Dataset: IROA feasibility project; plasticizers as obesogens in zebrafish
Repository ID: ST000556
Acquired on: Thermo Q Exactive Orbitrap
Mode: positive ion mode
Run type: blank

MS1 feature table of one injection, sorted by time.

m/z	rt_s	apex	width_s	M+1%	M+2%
167.998	369	2.2e4	92	-	-
83.037	369	5.4e4	8	-	-
70.514	369	2.4e4	5	-	-
147.076	370	2.7e4	41	-	-
90.503	370	5.1e4	16	-	-
81.014	370	4.7e4	55	-	-
83.037	372	5.9e4	6	-	-
77.998	372	5.3e4	10	-	-
132.085	372	1.6e4	32	-	-
82.022	373	4.4e4	3	-	-
156.102	373	2.7e4	3	-	-
195.111	373	2.3e4	3	-	-
173.128	373	1.9e4	3	-	-
73.532	375	2.8e4	24	-	-
100.039	375	4.1e4	13	-	-
103.131	375	2.7e4	10	-	-
70.514	375	2.8e4	12	-	-
99.526	375	2.5e4	4	-	-
102.055	376	7.4e4	75	-	-
117.066	376	2.2e4	66	-	-
90.977	376	8.0e4	365	-	-
108.081	376	2.1e4	17	-	-
202.179	377	5.1e4	8	13	-
85.076	377	9.5e4	23	-	-
129.066	377	8.5e4	68	-	-
98.071	378	1.9e4	20	-	-
104.523	379	1.8e4	21	-	-
133.097	379	3.6e4	56	-	-
173.078	380	3.9e4	17	-	-
172.108	380	1.8e4	31	-	-
83.536	380	7.3e4	34	-	-
163.997	380	4.3e4	94	-	-
77.999	381	5.0e4	2	-	-
93.024	381	1.6e4	9	-	-
155.986	381	4.0e4	47	-	-
100.039	382	3.2e4	9	-	-
119.001	382	8.3e4	150	-	-
109.515	382	2.2e4	24	-	-
111.522	382	2.0e4	17	-	-
164.994	382	7.8e4	134	-	-
198.112	382	1.8e4	14	-	-
161.002	383	6.8e4	121	-	-
108.518	383	4.9e4	68	-	-
82.022	384	5.1e4	10	-	-
182.117	384	2.4e4	13	-	-
82.022	385	5.7e4	3	-	-
70.514	385	2.6e4	1	-	-
83.037	387	6.1e4	13	-	-
77.998	387	5.5e4	4	-	-
123.048	387	2.8e4	2	-	-
90.507	387	3.6e4	6	-	-
92.024	388	1.6e4	7	-	-
165.113	388	4.7e4	6	-	-
83.037	388	5.4e4	2	-	-
77.998	388	4.9e4	1	-	-
99.014	389	1.1e5	111	-	-
167.129	389	2.6e4	55	-	-
370.245	389	5.6e4	5	-	-
133.061	389	2.0e4	55	-	-
123.080	389	1.4e5	11	-	-
100.039	389	2.9e4	29	-	-
159.963	389	1.8e4	3	-	-
114.128	390	1.9e4	11	-	-
89.071	390	2.4e4	65	-	-
90.548	391	6.4e4	22	-	-
83.037	391	5.9e4	3	-	-
180.138	391	1.6e4	5	-	-
87.004	391	4.2e4	73	-	-
150.091	391	2.2e4	3	-	-
70.514	392	3.2e4	7	-	-
140.107	392	9.4e4	9	8	-
79.520	392	6.6e4	58	-	-
113.107	392	2.1e4	31	-	-
103.086	392	1.8e4	44	-	-
140.082	392	1.6e4	11	-	-
70.514	393	2.4e4	1	-	-
87.092	394	6.3e4	71	-	-
101.509	394	2.5e4	87	-	-
89.507	394	1.1e5	29	-	-
159.963	395	1.8e4	3	-	-
70.514	395	2.8e4	3	-	-
123.048	395	2.5e4	1	-	-
83.038	395	4.7e4	2	-	-
77.998	396	6.6e4	11	-	-
121.971	396	2.8e4	105	-	-
216.099	397	3.0e4	13	-	-
99.080	397	1.8e4	11	-	-
103.061	397	1.8e4	13	-	-
126.103	397	3.8e4	53	-	-
143.039	398	1.4e5	116	-	-
113.071	398	2.7e4	82	-	-
115.964	398	2.7e4	108	-	-
210.113	398	1.1e5	14	14	-
103.061	399	1.6e4	9	-	-
190.993	400	8.5e4	146	-	-
100.014	400	3.1e4	60	-	-
169.144	400	1.6e4	32	-	-
166.122	400	5.3e4	15	-	-
99.506	400	2.3e4	3	-	-
124.037	401	4.6e4	73	-	-
89.507	401	1.3e5	7	-	-
128.118	401	4.4e4	52	-	-
85.076	402	1.3e5	44	-	-
130.097	402	3.1e4	59	-	-
199.029	402	2.0e4	57	-	-
111.091	403	3.4e4	52	-	-
89.507	404	1.2e5	2	-	-
90.550	404	6.0e4	3	-	-
77.998	404	5.9e4	5	-	-
100.076	404	4.3e4	41	-	-
93.024	404	2.4e4	16	-	-
83.037	404	6.1e4	3	-	-
90.505	404	5.8e4	8	-	-
234.123	405	9.6e4	5	-	-
240.179	405	2.3e4	10	-	-
125.107	405	1.6e4	14	-	-
217.104	406	1.0e5	11	11	-
90.548	406	6.0e4	14	-	-
83.037	406	5.8e4	8	-	-
146.038	406	1.8e4	82	-	-
102.060	406	2.0e4	11	-	-
99.505	406	2.5e4	16	-	-
77.998	408	5.6e4	11	-	-
90.506	408	4.1e4	11	-	-
97.515	409	1.2e5	205	-	-
83.536	409	7.7e4	31	-	-
180.159	409	2.3e4	2	-	-
70.514	411	3.8e4	19	-	-
236.127	412	2.0e4	7	-	-
74.060	413	9.2e4	62	-	-
102.013	413	1.9e4	13	-	-
122.096	413	9.3e4	5	-	-
102.008	413	2.0e4	17	-	-
111.044	414	1.6e4	5	-	-
289.176	415	2.2e4	5	-	-
89.035	415	6.6e4	106	-	-
99.505	416	2.3e4	14	-	-
183.099	416	2.4e4	18	-	-
89.107	416	1.7e4	80	-	-
83.037	417	5.9e4	5	-	-
222.112	417	2.2e4	8	-	-
102.061	417	2.9e4	20	-	-
123.049	417	2.7e4	2	-	-
90.548	418	7.0e4	13	-	-
102.028	419	1.7e4	2	-	-
83.536	419	7.5e4	7	-	-
83.037	420	6.6e4	4	-	-
70.514	420	4.0e4	13	-	-
137.096	420	2.3e4	11	-	-
100.510	422	1.4e5	219	-	-
83.536	422	8.0e4	5	-	-
130.065	422	3.1e4	11	-	-
179.126	422	2.9e4	10	-	-
83.037	422	5.8e4	2	-	-
99.557	422	2.5e4	17	-	-
230.140	423	2.2e4	21	-	-
91.524	423	8.6e4	72	-	-
77.999	424	5.9e4	16	-	-
139.052	424	2.5e4	3	-	-
261.129	425	1.2e5	3	13	-
136.073	425	4.4e4	3	-	-
284.205	425	4.2e4	3	-	-
208.133	425	1.0e5	5	13	-
256.174	425	7.1e4	3	-	-
224.127	425	2.1e4	6	-	-
90.506	425	5.2e4	6	-	-
113.060	425	5.0e4	57	-	-
83.037	426	6.4e4	2	-	-
102.008	426	3.0e4	7	-	-
143.106	426	2.1e4	21	-	-
100.039	427	2.2e4	71	-	-
73.532	427	4.2e4	52	-	-
83.037	428	5.6e4	2	-	-
90.507	428	4.6e4	3	-	-
102.061	429	3.1e4	11	-	-
90.550	429	5.6e4	3	-	-
159.963	430	2.2e4	121	-	-
82.022	431	9.8e4	38	-	-
129.054	431	3.2e4	16	-	-
83.037	431	6.3e4	6	-	-
102.006	431	3.3e4	5	-	-
275.109	431	2.9e4	3	-	-
211.094	432	3.6e4	18	-	-
289.176	432	1.8e4	3	-	-
270.154	432	1.6e4	3	-	-
90.548	432	7.7e4	19	-	-
70.514	432	3.9e4	5	-	-
90.009	432	1.8e4	3	-	-
253.127	432	1.7e4	3	-	-
90.550	434	6.0e4	3	-	-
111.044	434	2.8e4	22	-	-
104.008	434	2.1e4	109	-	-
181.083	434	6.0e4	14	-	-
141.091	434	5.4e4	18	-	-
102.061	435	3.4e4	10	-	-
158.490	435	1.8e4	4	-	-
128.971	435	2.2e4	137	-	-
157.045	435	1.9e4	57	-	-
74.060	436	1.1e5	19	-	-
90.503	436	7.2e4	19	-	-
134.036	436	2.8e4	15	-	-
99.506	436	2.3e4	5	-	-
78.999	436	1.7e4	1	-	-
99.526	436	2.5e4	18	-	-
129.054	437	2.7e4	10	-	-
122.528	437	2.6e4	18	-	-
156.600	437	1.9e4	4	-	-
353.219	437	4.6e4	5	22	-
117.934	437	1.9e4	124	-	-
177.113	437	7.3e4	5	21	-
82.019	438	1.8e4	6	-	-
73.532	438	5.1e4	9	-	-
129.055	438	2.2e4	3	-	-
90.507	439	5.1e4	8	-	-
70.514	439	3.5e4	2	-	-
99.557	439	2.3e4	8	-	-
114.026	440	2.8e4	111	-	-
283.174	440	1.1e5	2	12	-
161.064	440	3.5e4	2	-	-
305.156	440	1.2e5	2	14	-
123.049	440	1.0e5	1	-	-
102.061	440	4.0e4	7	-	-
328.233	440	3.1e4	2	-	-
124.544	440	2.5e4	1	-	-
82.019	440	1.8e4	4	-	-
102.008	440	2.9e4	3	-	-
91.524	441	9.0e4	10	-	-
103.955	441	2.0e4	9	-	-
145.985	441	1.6e4	11	-	-
173.030	442	7.2e4	174	-	-
121.966	442	2.8e4	12	-	-
131.533	442	2.5e4	1	-	-
91.054	442	1.9e4	4	-	-
83.536	442	8.5e4	14	-	-
90.548	442	6.4e4	4	-	-
199.128	442	4.3e4	5	-	-
82.022	443	1.0e5	12	-	-
83.037	443	6.5e4	6	-	-
70.514	443	4.0e4	9	-	-
167.107	443	1.7e4	19	-	-
225.109	444	7.5e4	22	-	-
117.102	444	2.1e4	100	-	-
302.195	444	4.5e4	2	21	-
147.030	444	4.4e4	213	-	-
82.022	445	1.0e5	2	-	-
198.120	445	4.2e4	14	-	-
102.028	445	2.9e4	2	-	-
90.507	445	5.1e4	3	-	-
152.036	445	1.7e4	10	-	-
206.135	446	2.0e4	5	-	-
184.485	446	2.7e4	38	-	-
102.010	446	1.9e4	2	-	-
218.984	447	6.3e4	223	-	-
113.096	447	2.9e4	4	-	-
83.517	447	4.4e4	41	-	-
314.179	447	4.1e4	2	-	-
319.136	447	3.2e4	2	-	-
297.154	447	1.9e4	2	-	-
91.528	447	2.8e4	18	-	-
73.532	448	5.7e4	11	-	-
208.133	448	2.6e4	5	-	-
157.099	448	1.8e4	1	-	-
77.998	448	5.6e4	15	-	-
70.514	449	4.0e4	5	-	-
82.022	449	1.1e5	3	-	-
74.060	449	1.3e5	14	-	-
83.037	450	6.3e4	6	-	-
99.505	450	2.6e4	26	-	-
172.996	450	2.4e4	132	-	-
144.081	450	1.6e4	2	-	-
200.990	450	1.8e4	22	-	-
136.112	451	2.5e4	4	-	-
154.990	451	9.1e4	266	-	-
90.506	451	5.7e4	2	-	-
99.556	452	2.6e4	8	-	-
222.148	452	1.9e4	3	-	-
103.526	452	1.7e4	3	-	-
213.111	452	1.6e4	21	-	-
349.183	452	8.9e4	2	15	-
327.200	452	7.6e4	2	15	-
183.077	452	1.8e4	2	-	-
372.259	452	1.7e4	2	-	-
99.505	453	2.6e4	6	-	-
135.062	454	3.3e4	9	-	-
180.159	454	2.2e4	11	-	-
91.524	454	8.7e4	4	-	-
77.998	454	4.7e4	5	-	-
243.182	455	3.5e4	4	-	-
169.998	455	3.5e4	209	-	-
131.106	455	1.2e5	9	-	-
117.091	455	1.0e5	9	-	-
83.517	455	4.4e4	2	-	-
102.060	455	4.3e4	6	-	-
166.144	455	8.4e4	8	-	-
233.068	455	2.6e4	8	-	-
73.065	456	9.9e4	11	-	-
123.554	456	6.0e4	8	-	-
243.684	456	1.6e4	3	-	-
83.517	456	4.7e4	7	-	-
70.514	456	3.7e4	5	-	-
102.008	457	3.4e4	7	-	-
82.518	457	1.6e4	6	-	-
91.524	458	8.7e4	2	-	-
90.548	458	8.0e4	9	-	-
70.514	458	3.0e4	3	-	-
78.999	458	1.7e4	7	-	-
185.626	458	1.6e4	13	-	-
83.536	458	8.4e4	6	-	-
90.503	458	7.8e4	4	-	-
83.037	458	6.6e4	6	-	-
90.506	458	4.5e4	2	-	-
157.098	458	1.6e4	2	-	-
73.532	459	5.1e4	6	-	-
195.099	459	3.9e4	12	-	-
115.076	459	3.7e4	112	-	-
358.207	459	5.4e4	2	18	-
99.559	459	1.8e4	2	-	-
363.161	460	2.0e4	2	-	-
83.037	460	5.1e4	1	-	-
193.143	460	3.9e4	10	-	-
99.526	460	2.5e4	6	-	-
215.124	461	1.1e5	10	-	-
111.080	461	1.9e4	17	-	-
83.037	461	4.8e4	2	-	-
110.009	461	2.7e4	10	-	-
91.524	462	9.8e4	14	-	-
70.514	462	3.8e4	6	-	-
97.065	462	1.6e4	9	-	-
114.497	462	3.0e4	77	-	-
90.506	462	5.8e4	4	-	-
97.534	462	4.3e4	36	-	-
223.093	462	3.4e4	11	-	-
83.536	463	7.5e4	2	-	-
393.207	463	6.3e4	2	23	-
90.550	463	5.8e4	3	-	-
371.226	463	5.6e4	2	-	-
102.063	463	3.4e4	2	-	-
183.101	463	2.6e4	23	-	-
99.506	463	1.9e4	2	-	-
99.558	463	1.9e4	2	-	-
83.037	463	6.3e4	2	-	-
102.006	464	5.0e4	9	-	-
88.509	464	1.6e4	4	-	-
195.993	464	4.6e4	279	-	-
103.031	464	6.9e4	42	-	-
90.507	464	5.5e4	5	-	-
82.022	465	1.2e5	16	-	-
73.532	465	5.8e4	8	-	-
83.536	465	7.0e4	2	-	-
102.028	465	3.5e4	5	-	-
111.117	465	3.0e4	2	-	-
131.533	465	1.8e4	3	-	-
140.010	465	3.0e4	120	-	-
227.983	466	2.4e4	126	-	-
125.059	466	5.0e4	17	-	-
77.998	466	4.8e4	4	-	-
70.514	466	3.8e4	1	-	-
91.528	466	2.8e4	3	-	-
144.081	466	2.0e4	5	-	-
243.684	467	3.0e4	5	-	-
243.182	468	1.0e5	5	-	-
99.557	468	2.9e4	35	-	-
119.013	469	5.8e4	167	-	-
204.138	469	3.7e4	3	-	-
239.125	469	3.5e4	4	-	-
73.532	470	5.3e4	7	-	-
102.063	470	3.6e4	3	-	-
77.998	470	4.5e4	2	-	-
402.231	470	4.0e4	2	-	-
224.127	470	3.3e4	3	-	-
83.536	470	7.8e4	4	-	-
99.558	470	2.1e4	12	-	-
116.002	471	1.6e4	37	-	-
82.519	471	1.7e4	3	-	-
82.022	472	1.3e5	6	-	-
415.252	472	3.9e4	2	-	-
437.236	472	3.1e4	2	-	-
297.096	472	1.7e4	3	-	-
110.009	473	2.1e4	2	-	-
77.998	473	5.2e4	9	-	-
221.170	473	3.2e4	6	-	-
105.021	473	2.1e4	36	-	-
208.133	474	3.9e4	3	-	-
102.064	474	2.8e4	2	-	-
209.078	474	2.4e4	11	-	-
92.023	474	2.4e4	25	-	-
109.022	474	8.6e4	64	-	-
90.504	474	8.3e4	20	-	-
83.517	474	5.1e4	11	-	-
217.106	474	2.0e4	5	-	-
143.070	474	2.5e4	11	-	-
82.519	474	2.0e4	8	-	-
141.044	474	1.8e4	6	-	-
158.489	475	1.6e4	3	-	-
88.509	476	1.7e4	3	-	-
83.536	477	8.2e4	12	-	-
99.014	477	9.3e4	91	-	-
110.009	477	2.5e4	10	-	-
83.517	477	4.9e4	2	-	-
381.114	477	2.2e4	3	-	-
